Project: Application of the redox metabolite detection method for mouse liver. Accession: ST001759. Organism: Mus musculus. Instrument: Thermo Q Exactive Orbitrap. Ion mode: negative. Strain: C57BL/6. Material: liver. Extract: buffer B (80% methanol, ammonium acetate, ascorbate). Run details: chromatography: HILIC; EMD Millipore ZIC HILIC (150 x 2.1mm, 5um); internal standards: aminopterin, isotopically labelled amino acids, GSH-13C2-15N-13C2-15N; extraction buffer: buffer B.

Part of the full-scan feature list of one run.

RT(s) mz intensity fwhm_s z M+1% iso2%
662 241.012 4.4e4 13 - - -
662 179.989 2.0e4 99 - - -
664 189.052 5.5e4 13 - - -
664 230.997 2.0e4 17 - - -
664 252.924 1.9e4 23 - - -
666 558.066 8.0e4 31 - - -
666 137.036 3.4e4 11 - - -
666 220.147 3.3e4 8 - - -
666 133.066 2.6e4 46 - - -
666 151.077 2.4e4 74 - - -
666 196.929 2.0e4 13 - - -
668 180.522 1.4e5 15 - - -
668 406.015 5.4e4 12 - - -
668 439.991 2.2e4 11 - - -
668 460.028 2.1e4 13 - - -
670 482.010 4.2e4 12 - - -
670 503.992 2.6e4 12 - - -
670 310.008 2.5e4 17 - - -
673 184.986 5.6e4 28 - - -
673 282.084 4.7e4 12 - - -
673 364.056 3.7e4 10 - - -
673 620.022 3.6e4 15 - - -
673 764.056 3.3e4 15 - - -
673 201.113 2.6e4 39 - - -
673 459.327 2.1e4 12 - - -
673 119.050 2.0e4 33 - - -
673 418.009 1.8e4 12 - - -
673 280.236 1.8e4 15 - - -
673 173.009 1.8e4 9 - - -
675 622.083 2.7e4 10 - - -
675 644.065 2.5e4 9 - - -
675 196.011 2.4e4 48 - - -
675 187.061 2.3e4 57 - - -
675 199.134 1.9e4 22 - - -
677 118.999 1.0e5 13 - - -
677 199.001 8.0e4 15 - - -
677 160.962 7.6e4 15 - - -
677 519.052 6.9e4 10 1 15 -
677 357.000 5.7e4 13 - - -
677 212.955 5.7e4 20 - - -
